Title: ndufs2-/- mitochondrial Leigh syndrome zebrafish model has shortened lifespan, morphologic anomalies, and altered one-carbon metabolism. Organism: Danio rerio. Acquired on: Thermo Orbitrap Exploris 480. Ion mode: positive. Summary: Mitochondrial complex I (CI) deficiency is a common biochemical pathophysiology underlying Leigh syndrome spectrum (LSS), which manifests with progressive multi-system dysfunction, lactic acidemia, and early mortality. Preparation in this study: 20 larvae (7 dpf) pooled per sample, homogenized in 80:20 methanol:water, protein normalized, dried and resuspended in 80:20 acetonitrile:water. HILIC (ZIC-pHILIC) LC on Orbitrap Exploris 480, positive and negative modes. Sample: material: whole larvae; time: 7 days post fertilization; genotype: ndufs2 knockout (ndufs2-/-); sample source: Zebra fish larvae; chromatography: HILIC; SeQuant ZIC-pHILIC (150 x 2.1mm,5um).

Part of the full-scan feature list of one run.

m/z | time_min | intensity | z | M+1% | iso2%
112.051 | 8.85 | 2.8e5 | - | - | -
546.030 | 8.85 | 2.7e5 | - | - | -
346.042 | 8.85 | 1.9e5 | - | - | -
270.149 | 8.85 | 1.8e5 | - | - | -
315.081 | 8.88 | 1.8e6 | 1 | 11 | -
237.091 | 8.88 | 1.0e6 | - | - | -
349.055 | 8.88 | 1.0e6 | - | - | -
1135.287 | 8.88 | 7.3e5 | - | - | -
630.072 | 8.88 | 6.7e5 | - | - | -
245.057 | 8.88 | 3.8e5 | - | - | -
229.059 | 8.88 | 3.6e5 | - | - | -
646.046 | 8.88 | 3.5e5 | - | - | -
841.108 | 8.88 | 3.4e5 | - | - | -
130.159 | 8.88 | 3.3e5 | - | - | -
331.055 | 8.88 | 3.2e5 | - | - | -
560.091 | 8.88 | 3.1e5 | - | - | -
426.992 | 8.88 | 2.8e5 | - | - | -
331.046 | 8.88 | 2.8e5 | - | - | -
175.083 | 8.88 | 2.7e5 | - | - | -
234.078 | 8.88 | 1.9e5 | - | - | -
88.022 | 8.88 | 1.8e5 | - | - | -
283.046 | 8.88 | 1.8e5 | - | - | -
325.080 | 8.88 | 1.4e5 | - | - | -
206.056 | 8.88 | 1.4e5 | - | - | -
237.997 | 8.88 | 1.4e5 | - | - | -
958.495 | 8.88 | 1.3e5 | - | - | -
133.061 | 8.88 | 1.3e5 | - | - | -
248.088 | 8.88 | 1.3e5 | - | - | -
1134.786 | 8.90 | 2.0e6 | - | - | -
268.093 | 8.90 | 1.8e6 | 1 | 11 | -
1134.586 | 8.90 | 1.6e6 | - | - | -
344.086 | 8.90 | 1.2e6 | - | - | -
929.807 | 8.90 | 5.3e5 | 3 | 138 | -
137.046 | 8.90 | 3.8e5 | - | - | -
148.080 | 8.90 | 2.4e5 | - | - | -
247.141 | 8.90 | 2.2e5 | - | - | -
401.168 | 8.90 | 2.2e5 | - | - | -
124.086 | 8.90 | 2.0e5 | - | - | -
750.742 | 8.90 | 1.9e5 | - | - | -
175.072 | 8.90 | 1.1e5 | - | - | -
451.168 | 8.90 | 9.9e4 | - | - | -
338.077 | 8.90 | 9.1e4 | - | - | -
685.204 | 8.90 | 8.2e4 | - | - | -
401.062 | 8.92 | 1.1e6 | 1 | 13 | -
1031.989 | 8.92 | 1.1e6 | - | - | -
1134.385 | 8.92 | 5.5e5 | - | - | -
945.656 | 8.92 | 5.2e5 | 3 | 90 | -
946.074 | 8.92 | 4.3e5 | - | - | -
930.810 | 8.92 | 3.2e5 | - | - | -
639.074 | 8.92 | 2.2e5 | - | - | -
291.156 | 8.92 | 2.0e5 | - | - | -
946.408 | 8.92 | 1.5e5 | - | - | -
1027.532 | 8.92 | 1.5e5 | - | - | -
83.061 | 8.92 | 1.5e5 | - | - | -
423.044 | 8.92 | 1.4e5 | - | - | -
371.037 | 8.92 | 1.2e5 | - | - | -
806.571 | 8.92 | 1.1e5 | - | - | -
121.069 | 8.92 | 1.0e5 | - | - | -
1031.624 | 8.95 | 1.9e6 | - | - | -
1031.898 | 8.95 | 1.6e6 | - | - | -
329.110 | 8.95 | 1.2e6 | 1 | 14 | -
1135.187 | 8.95 | 1.1e6 | - | - | -
1032.171 | 8.95 | 7.7e5 | - | - | -
164.009 | 8.95 | 4.1e5 | - | - | -
160.061 | 8.95 | 4.1e5 | - | - | -
369.988 | 8.95 | 1.1e5 | - | - | -
211.137 | 8.95 | 1.0e5 | - | - | -
1133.384 | 8.95 | 9.0e4 | - | - | -
1031.807 | 8.97 | 2.0e6 | - | - | -
1134.987 | 8.97 | 1.6e6 | - | - | -
1031.533 | 8.97 | 1.5e6 | - | - | -
1032.080 | 8.97 | 1.0e6 | - | - | -
1031.442 | 8.97 | 8.8e5 | - | - | -
303.167 | 8.97 | 7.3e5 | - | - | -
945.823 | 8.97 | 7.0e5 | - | - | -
191.067 | 8.97 | 6.9e5 | - | - | -
208.047 | 8.97 | 6.4e5 | - | - | -
946.241 | 8.97 | 2.2e5 | - | - | -
1134.286 | 8.97 | 2.1e5 | - | - | -
97.029 | 8.97 | 1.9e5 | - | - | -
450.020 | 8.97 | 1.9e5 | - | - | -
152.057 | 8.97 | 1.6e5 | - | - | -
1030.078 | 8.97 | 1.4e5 | - | - | -
1133.184 | 8.97 | 1.2e5 | - | - | -
294.096 | 8.97 | 1.0e5 | - | - | -
102.066 | 8.97 | 1.0e5 | - | - | -
221.018 | 8.97 | 9.0e4 | - | - | -
1134.686 | 8.99 | 1.8e6 | - | - | -
184.028 | 8.99 | 7.2e5 | - | - | -
288.120 | 8.99 | 6.9e5 | 1 | 16 | -
351.098 | 8.99 | 6.8e5 | 1 | 15 | -
270.109 | 8.99 | 2.4e5 | - | - | -
144.982 | 8.99 | 1.7e5 | - | - | -
449.954 | 8.99 | 1.4e5 | - | - | -
529.921 | 8.99 | 1.2e5 | - | - | -
379.937 | 8.99 | 1.1e5 | - | - | -
146.981 | 8.99 | 1.0e5 | - | - | -
606.873 | 8.99 | 9.6e4 | - | - | -
255.102 | 9.02 | 5.9e5 | - | - | -
336.895 | 9.02 | 2.0e5 | - | - | -
192.033 | 9.02 | 1.9e5 | - | - | -
147.113 | 9.02 | 1.8e5 | - | - | -
438.843 | 9.02 | 1.7e5 | - | - | -
551.903 | 9.02 | 1.5e5 | - | - | -
459.904 | 9.02 | 1.4e5 | - | - | -
351.042 | 9.02 | 1.3e5 | - | - | -
176.962 | 9.02 | 9.9e4 | - | - | -
454.818 | 9.02 | 7.5e4 | - | - | -
1135.087 | 9.04 | 1.5e6 | - | - | -
441.112 | 9.04 | 1.3e6 | 1 | 14 | 9
1134.486 | 9.04 | 1.2e6 | - | - | -
416.861 | 9.04 | 3.1e5 | - | - | -
246.030 | 9.04 | 1.5e5 | - | - | -
887.688 | 9.04 | 1.5e5 | - | - | -
345.088 | 9.04 | 1.4e5 | - | - | -
414.885 | 9.04 | 1.1e5 | - | - | -
1130.483 | 9.04 | 9.1e4 | - | - | -
133.074 | 9.04 | 8.8e4 | - | - | -
200.032 | 9.04 | 8.5e4 | - | - | -
481.886 | 9.04 | 8.1e4 | - | - | -
344.229 | 9.04 | 7.9e4 | - | - | -
291.131 | 9.07 | 1.8e6 | 1 | 11 | -
205.155 | 9.07 | 1.6e6 | - | - | -
304.115 | 9.07 | 4.6e5 | - | - | -
1135.388 | 9.07 | 4.2e5 | - | - | -
316.058 | 9.07 | 2.7e5 | - | - | -
1032.444 | 9.07 | 1.7e5 | - | - | -
945.489 | 9.07 | 1.6e5 | - | - | -
264.091 | 9.07 | 1.3e5 | - | - | -
463.094 | 9.07 | 1.3e5 | - | - | -
447.173 | 9.07 | 1.2e5 | - | - | -
130.087 | 9.07 | 1.1e5 | - | - | -
1144.584 | 9.07 | 1.1e5 | - | - | -
1135.787 | 9.07 | 8.6e4 | - | - | -
873.222 | 9.07 | 8.2e4 | - | - | -
109.029 | 9.09 | 4.6e5 | - | - | -
484.118 | 9.09 | 3.0e5 | - | - | -
168.077 | 9.09 | 1.6e5 | - | - | -
217.082 | 9.09 | 1.0e5 | - | - | -
519.152 | 9.09 | 9.4e4 | - | - | -
278.064 | 9.11 | 2.1e5 | - | - | -
204.135 | 9.11 | 1.6e5 | - | - | -
958.328 | 9.11 | 1.4e5 | - | - | -
402.057 | 9.11 | 1.4e5 | - | - | -
332.032 | 9.11 | 1.2e5 | - | - | -
472.074 | 9.11 | 9.7e4 | - | - | -
174.896 | 9.11 | 9.0e4 | - | - | -
126.099 | 9.11 | 8.0e4 | - | - | -
135.085 | 9.11 | 7.6e4 | - | - | -
263.088 | 9.14 | 1.2e6 | - | - | -
210.134 | 9.14 | 1.1e6 | - | - | -
631.151 | 9.14 | 2.9e5 | 1 | 20 | -
98.984 | 9.14 | 2.7e5 | - | - | -
1032.353 | 9.14 | 2.7e5 | - | - | -
311.099 | 9.14 | 2.4e5 | - | - | -
207.006 | 9.14 | 1.5e5 | - | - | -
494.056 | 9.14 | 1.4e5 | - | - | -
529.128 | 9.14 | 1.3e5 | - | - | -
417.163 | 9.14 | 1.2e5 | - | - | -
274.275 | 9.14 | 1.1e5 | - | - | -
846.295 | 9.14 | 8.8e4 | - | - | -
1030.532 | 9.14 | 8.6e4 | - | - | -
283.020 | 9.16 | 1.0e6 | 1 | 6 | -
298.994 | 9.16 | 3.4e5 | - | - | -
320.976 | 9.16 | 1.3e5 | - | - | -
207.160 | 9.16 | 1.1e5 | - | - | -
202.108 | 9.16 | 8.6e4 | - | - | -
205.119 | 9.16 | 8.3e4 | - | - | -
686.201 | 9.16 | 7.6e4 | - | - | -
261.038 | 9.18 | 1.4e6 | 1 | 7 | -
225.016 | 9.18 | 6.1e5 | - | - | -
367.095 | 9.18 | 3.9e5 | - | - | -
352.118 | 9.18 | 2.0e5 | - | - | -
126.022 | 9.18 | 1.5e5 | - | - | -
437.135 | 9.18 | 1.1e5 | - | - | -
388.127 | 9.18 | 1.1e5 | - | - | -
291.048 | 9.18 | 1.1e5 | - | - | -
127.039 | 9.18 | 1.0e5 | - | - | -
432.068 | 9.18 | 9.8e4 | - | - | -
319.162 | 9.18 | 9.4e4 | - | - | -
230.141 | 9.18 | 8.2e4 | - | - | -
290.064 | 9.18 | 8.1e4 | - | - | -
237.016 | 9.21 | 1.6e6 | 1 | 8 | -
273.038 | 9.21 | 1.0e6 | 1 | 7 | -
313.030 | 9.21 | 9.0e5 | - | - | -
945.739 | 9.21 | 5.1e5 | - | - | -
140.995 | 9.21 | 3.1e5 | - | - | -
329.004 | 9.21 | 3.0e5 | - | - | -
124.087 | 9.21 | 1.6e5 | - | - | -
305.002 | 9.21 | 1.5e5 | - | - | -
350.986 | 9.21 | 1.5e5 | - | - | -
191.011 | 9.21 | 1.2e5 | - | - | -
308.075 | 9.21 | 1.1e5 | - | - | -
524.067 | 9.21 | 1.0e5 | - | - | -
226.181 | 9.21 | 9.7e4 | - | - | -
945.907 | 9.23 | 5.1e5 | - | - | -
343.041 | 9.23 | 1.4e5 | - | - | -
1032.536 | 9.23 | 1.3e5 | - | - | -
114.068 | 9.23 | 1.3e5 | - | - | -
255.027 | 9.23 | 1.3e5 | - | - | -
